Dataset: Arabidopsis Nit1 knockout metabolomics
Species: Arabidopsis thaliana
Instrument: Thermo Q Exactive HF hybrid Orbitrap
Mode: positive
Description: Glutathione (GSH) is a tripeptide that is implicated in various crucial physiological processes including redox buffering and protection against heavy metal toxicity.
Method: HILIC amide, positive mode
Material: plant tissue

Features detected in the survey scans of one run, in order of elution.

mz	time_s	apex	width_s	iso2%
334.1045	77	1.6e6	3	-
380.1099	77	1.3e6	2	-
512.1556	77	1.3e6	2	-
180.1749	77	1.0e6	2	-
61.0464	77	9.0e5	2	-
208.1699	77	8.9e5	2	-
289.2485	77	7.8e5	2	-
61.0474	77	6.0e5	2	-
180.1596	77	5.5e5	109	-
585.4519	77	4.1e6	2	10
769.4866	77	1.2e6	3	20
138.0550	77	8.5e5	2	-
335.2583	77	7.5e5	3	-
435.1554	77	7.5e5	2	-
225.1851	77	7.5e5	2	-
84.9459	77	6.9e5	2	-
149.0632	78	4.5e6	3	4
117.1024	78	4.3e6	2	-
785.4607	78	2.1e6	3	24
337.1116	78	8.6e5	3	-
166.0500	78	7.4e5	2	-
259.1477	78	7.8e5	2	-
74.0601	78	6.7e5	3	-
102.1279	79	4.8e6	8	-
191.0817	79	3.4e6	2	-
542.1663	79	2.2e6	2	-
218.1212	79	1.4e6	2	-
227.1758	79	1.4e6	2	-
364.1152	79	7.7e5	3	-
559.1931	79	6.0e5	2	-
162.0762	79	6.3e5	3	-
166.0977	79	5.8e5	6	-
252.1574	80	6.5e5	2	-
383.0975	80	2.7e6	2	-
405.0794	80	2.6e6	2	-
436.1727	80	2.0e6	2	-
100.0289	80	1.3e6	2	-
92.0370	80	1.1e6	5	-
209.1175	81	1.5e6	2	-
102.0551	81	7.2e5	6	-
406.1621	81	3.8e6	2	-
378.1300	81	3.3e6	3	-
304.0827	81	1.2e6	1	-
305.0899	81	8.1e5	2	-
117.0574	81	6.9e5	1	-
453.3691	82	3.2e6	1	-
198.1491	82	2.7e6	2	-
135.0475	82	2.7e6	2	-
495.1763	82	1.6e6	1	-
222.0983	82	1.0e6	1	-
184.1335	82	9.1e5	2	-
202.1440	82	8.8e5	2	-
250.0933	82	8.2e5	1	-
482.1927	82	4.2e6	2	-
142.1228	82	4.0e6	2	-
237.0872	82	3.6e6	2	-
124.1122	82	1.9e6	2	-
380.1608	82	1.9e6	2	-
152.1071	82	1.3e6	2	-
153.0911	82	1.3e6	2	-
219.0766	82	1.3e6	2	-
334.0920	82	1.1e6	2	-
125.0962	82	1.0e6	2	-
218.1212	82	1.0e6	2	-
107.0856	82	9.9e5	2	-
289.1338	82	9.7e5	3	-
400.1073	82	7.9e5	1	-
96.0445	82	7.6e5	1	-
176.0706	82	5.3e5	2	-
180.0690	82	3.5e6	2	-
80.7791	82	3.3e6	1	-
80.7806	82	2.4e6	1	-
328.0794	82	2.2e6	1	-
118.0652	82	2.1e6	6	-
76.5225	82	1.9e6	1	-
468.1768	82	1.6e6	2	-
137.0598	82	1.6e6	2	-
76.5239	82	1.3e6	1	-
333.1336	82	1.1e6	2	-
147.0764	82	7.6e5	6	-
361.1034	82	7.4e5	3	-
303.1233	82	6.2e5	2	-
97.0398	83	4.7e6	2	-
156.1020	83	2.8e6	2	-
320.1397	83	1.2e6	2	-
364.1146	83	9.3e5	2	-
84.0267	83	8.0e5	3	-
124.0871	83	7.5e5	55	-
88.2817	83	7.1e5	2	-
219.0589	83	6.9e5	2	-
139.0754	83	5.4e5	2	-
86.0601	83	3.7e6	2	-
148.0250	83	3.1e6	2	-
381.1659	83	1.6e6	2	-
174.1126	83	1.6e6	2	-
358.0897	83	1.5e6	2	-
84.0251	83	1.1e6	4	-
321.1487	83	6.8e5	1	-
128.1071	83	6.4e5	2	-
60.0447	84	1.3e6	2	-
122.0965	84	1.0e6	31	-
84.0445	84	1.0e6	10	-
340.2123	84	6.3e5	2	-
230.1403	84	6.3e5	16	-
162.0585	84	3.3e6	2	-
386.1086	84	3.2e6	2	-
194.0671	84	2.3e6	2	-
358.2227	84	1.9e6	2	-
540.1800	84	1.1e6	2	-
176.0743	84	9.0e5	2	-
451.1505	84	7.0e5	2	-
104.0707	84	6.6e5	2	-
212.1495	85	4.2e6	2	-
133.0860	85	7.5e5	2	-
539.1727	85	5.9e5	2	-
593.1869	85	2.1e6	3	7
189.0483	85	1.3e6	2	-
63.9069	85	1.2e6	3	-
91.0544	85	7.5e5	3	-
147.0442	85	7.4e5	3	-
111.0918	85	6.3e5	18	-
127.0391	85	5.9e5	3	-
207.0592	85	5.9e5	2	-
377.1572	85	3.2e6	3	-
207.0655	85	2.9e6	5	-
631.1430	85	2.1e6	4	15
615.1689	85	7.3e5	5	-
579.5349	85	5.3e5	6	-
374.1450	86	3.7e6	3	-
283.1754	86	2.0e6	2	-
760.5129	86	1.7e6	15	-
571.4726	86	1.5e6	15	-
344.2283	88	5.1e6	4	2
146.0604	88	2.4e6	1	-
89.0598	88	2.2e6	3	-
72.0445	88	7.6e5	3	-
88.0758	88	4.2e6	7	8
133.0860	88	1.3e6	2	-
149.0745	88	9.5e5	3	-
173.0786	88	6.7e5	3	-
207.0767	89	5.3e6	3	-
441.1771	89	2.1e6	3	-
189.0526	89	1.6e6	2	-
279.1376	89	1.4e6	4	-
463.1591	89	5.2e6	3	6
332.3314	89	4.0e6	2	-
388.2544	89	3.2e6	4	-
162.0550	89	2.9e6	4	-
479.1331	89	2.6e6	3	3
266.1501	89	2.2e6	4	-
400.1065	89	1.7e6	7	-
222.0897	89	1.5e6	4	-
92.0370	89	1.3e6	6	-
106.0500	89	8.2e5	22	-
130.0864	89	5.8e5	5	-
433.1485	90	1.7e6	3	-
194.0306	91	2.3e6	3	12
192.0791	91	1.0e6	4	-
128.0495	91	1.2e6	3	-
403.1380	91	1.1e6	3	-
236.1394	91	7.7e5	4	-
123.0552	91	6.6e5	1	-
304.3002	92	3.3e6	3	-
432.2807	92	1.5e6	5	-
118.0863	92	1.4e6	3	-
130.0500	93	2.2e6	17	-
476.3069	93	7.8e5	5	-
573.4885	93	6.8e5	17	-
61.0399	94	1.1e6	12	-
209.0924	94	7.6e5	3	-
88.0758	95	4.1e6	2	-
258.0928	95	1.5e6	4	10
265.1947	95	1.1e6	3	-
242.1187	95	9.6e5	3	-
227.0318	96	1.4e6	5	10
116.0707	96	1.2e6	2	-
189.0946	96	8.6e5	3	-
206.1026	97	1.5e6	6	-
102.0373	97	1.3e6	2	-
174.1127	97	9.7e5	3	-
218.1212	97	8.2e5	4	34
211.0580	97	5.9e5	5	-
195.1230	97	2.1e6	4	-
130.0652	98	1.3e6	3	-
419.0678	98	1.3e6	4	-
539.1690	98	7.4e5	6	-
762.5275	98	7.0e5	17	-
349.1035	98	5.7e5	4	-
121.0397	99	6.3e5	1	-
306.0976	100	3.6e6	4	-
219.0589	100	2.0e6	4	7
344.0535	100	2.0e6	4	7
130.0653	100	1.3e6	4	-
103.9556	100	2.1e6	2	-
538.1650	100	1.8e6	5	-
104.0707	100	1.3e6	4	-
121.9663	100	1.2e6	2	-
106.0500	100	6.7e5	17	-
256.1757	100	5.7e5	4	-
239.1491	100	7.4e5	4	-
103.9556	101	2.9e6	3	-
105.9539	101	1.4e6	3	-
123.9645	101	1.0e6	3	-
123.0554	101	8.6e5	5	-
187.1444	101	5.6e5	3	-
163.1330	101	2.5e6	135	-
61.0399	101	1.2e6	7	-
114.0915	101	7.3e5	59	-
214.1021	102	6.2e5	20	-
151.0789	102	6.1e5	3	-
353.1348	102	1.9e6	4	-
160.0759	102	5.6e5	4	-
336.1081	103	3.4e6	4	4
374.0641	103	1.3e6	4	7
370.0959	103	4.0e6	4	4
244.2275	103	1.2e6	3	-
408.0518	103	1.2e6	3	11
92.0370	103	1.1e6	2	-
392.0778	103	5.5e5	3	-
399.1512	104	9.1e5	3	-
228.2325	105	1.1e6	3	-
238.0996	106	4.6e6	3	29
360.0484	106	2.1e6	5	6
146.0604	106	1.9e6	6	-
259.0482	106	1.7e6	4	6
508.1542	106	1.5e6	6	-
229.0377	106	1.3e6	5	-
176.0708	106	1.0e6	3	-
213.0638	106	1.0e6	4	-
243.0742	106	9.7e5	4	-
88.0758	106	4.1e6	6	-
214.2530	106	2.5e6	3	-
230.2481	107	8.2e5	3	-
104.0707	107	6.5e5	3	-
61.0399	107	1.1e6	10	-
75.0554	107	5.7e5	3	-
401.1381	108	1.3e6	5	-
122.0965	108	8.5e5	5	-
422.0675	108	6.0e5	4	-
214.0803	108	6.5e5	28	-
248.0780	109	5.5e5	3	-
220.1368	110	1.8e6	5	6
335.1605	110	8.5e5	9	-
342.1045	110	5.3e6	4	10
88.0758	110	4.0e6	3	-
575.1766	110	1.2e6	5	6
364.0863	110	9.1e5	4	9
380.0603	110	7.0e5	4	17
366.0944	110	5.7e5	4	-
116.0707	111	3.9e6	2	-
189.0946	111	1.3e6	3	-
270.2180	111	6.0e5	5	-
118.0654	112	1.7e6	4	-
122.0966	113	9.7e5	5	-
387.2018	113	7.8e5	4	-
88.0758	115	4.1e6	12	-
137.0632	115	2.3e6	3	3
510.1698	115	6.6e5	14	-
106.0500	115	5.8e5	2	-
278.1503	116	6.3e5	6	-
324.0937	116	5.9e5	11	9
131.0526	116	3.0e6	2	-
122.0965	118	2.5e6	3	-
103.0577	118	1.1e6	4	-
125.0711	118	6.2e5	39	-
253.0644	118	4.2e6	4	4
168.0657	118	3.9e6	18	-
365.0494	118	3.1e6	4	14
349.0754	118	2.1e6	4	10
150.0551	118	1.3e6	15	-
327.0934	118	6.0e5	5	-
131.0526	119	4.6e6	2	-
235.1807	119	3.5e6	3	-
303.1343	119	9.4e5	4	-
404.1918	119	5.8e5	4	-
384.1326	119	8.8e5	4	-
116.0707	120	3.1e6	10	-
118.0652	121	2.1e6	10	-
180.1020	122	4.2e6	3	-
144.1748	122	1.4e6	3	-
120.0809	122	7.3e5	3	-
99.0918	123	8.6e5	3	-
146.9804	123	3.4e6	11	-
147.0442	123	2.5e6	5	-
130.0500	123	2.5e6	10	-
91.0543	123	1.9e6	2	-
808.3027	123	1.1e6	10	16
419.1554	123	7.3e5	5	-
171.1210	123	6.1e5	39	-
174.1126	123	5.3e5	20	-
464.2130	123	4.5e6	5	4
118.0652	123	3.9e6	22	-
257.1022	123	3.6e6	5	-
179.0739	123	1.7e6	3	-
161.0632	123	1.6e6	4	-
137.0599	123	1.6e6	7	-
109.0432	123	1.5e6	5	-
535.1814	123	1.3e6	9	-
370.0958	123	1.0e6	5	-
341.1203	123	9.5e5	6	6
109.0456	123	9.5e5	5	-
179.0702	123	5.5e5	6	-
91.0544	124	2.0e6	3	-
200.1469	124	8.7e5	2	-
206.1212	125	7.7e5	6	-
316.1394	125	2.0e6	5	-
155.0704	125	8.8e5	6	-
350.2178	125	8.7e5	5	-
436.2094	125	7.0e5	5	-
291.0833	125	5.7e5	6	-
420.2234	125	5.5e5	6	-
247.1542	126	8.8e5	5	-
133.1013	127	4.6e6	4	-
88.0758	127	3.9e6	6	-
137.0962	127	3.5e6	4	-
409.1627	127	1.5e6	4	-
280.1225	127	7.2e5	2	-
416.2646	127	6.8e5	5	-
149.1326	127	5.5e5	4	-
188.1283	127	3.5e6	29	-
146.0603	127	3.1e6	3	-
207.0766	127	2.7e6	3	15
330.1042	127	2.5e6	4	10
388.2333	127	2.3e6	4	-
141.0039	127	2.2e6	5	-
183.0654	127	1.9e6	5	-
117.0370	127	1.8e6	4	-
335.1604	127	1.6e6	5	-
146.0812	127	1.1e6	9	-
323.1240	127	1.0e6	25	-
220.0818	127	1.0e6	4	-
234.1524	127	1.0e6	2	-
156.1021	127	8.5e5	31	-
86.0601	127	7.8e5	5	-
182.0814	127	7.5e5	4	-
308.1130	127	6.6e5	4	-
325.1396	127	6.3e5	4	-
135.0805	127	5.5e5	6	-
224.0767	128	4.1e6	31	-
90.0551	128	7.7e5	12	-
241.1071	128	5.7e5	3	-
364.1969	129	3.1e6	5	-
369.1911	129	2.6e6	5	-
292.1182	129	6.4e5	5	-
223.1330	129	5.6e5	6	-
208.1415	131	4.5e6	5	-
342.1044	131	4.0e6	7	10
88.0758	131	3.9e6	23	-
189.1275	131	2.9e6	5	-
183.1382	131	2.2e6	5	-
147.1169	131	1.7e6	4	-
285.1335	131	1.1e6	5	-
330.1914	131	1.1e6	9	-
85.0285	131	9.0e5	6	-
323.0886	131	8.9e5	5	-
350.1812	131	7.2e5	6	-
205.0709	131	6.9e5	5	-
387.2017	131	4.3e6	6	3
107.0856	131	2.0e6	5	-
425.1576	131	1.8e6	4	-
432.2595	131	1.3e6	5	-
105.0700	131	7.8e5	4	-
409.1835	131	6.8e5	5	-
163.0602	131	5.6e5	5	-
223.0538	132	4.7e6	4	-
165.1276	132	4.3e6	4	-
285.0971	132	2.2e6	5	-
180.0868	132	1.9e6	6	-
155.1543	132	1.5e6	3	-
136.0618	132	1.5e6	2	-
192.1054	132	1.5e6	3	-
167.1068	132	1.4e6	4	-
145.0496	132	1.3e6	7	-
151.0755	132	5.6e5	6	-
101.0599	132	5.3e5	6	-
149.0962	133	1.4e6	5	-
123.0805	133	1.4e6	4	-
127.0391	133	1.1e6	7	-
121.1013	133	8.5e5	5	-
323.0531	133	8.3e5	4	-
123.0442	133	7.2e5	4	-
437.1211	133	7.2e5	5	-
401.1369	133	6.4e5	4	-
479.1514	133	5.5e5	6	-
421.1474	133	5.4e5	3	-
399.1516	134	2.8e6	6	-
103.9556	134	1.5e6	5	-
121.9663	134	1.1e6	5	-
105.9538	134	7.7e5	4	-
123.9645	134	5.6e5	5	-
102.0551	134	4.2e6	5	-
133.1013	135	2.8e6	6	-
310.1322	135	2.0e6	6	-
404.1556	135	2.0e6	7	-
137.0962	135	1.7e6	6	-
480.1591	135	1.1e6	8	-
148.0792	135	8.3e5	6	-
280.1393	135	6.9e5	5	-
243.0861	135	6.8e5	5	-
253.0644	135	6.7e5	4	-
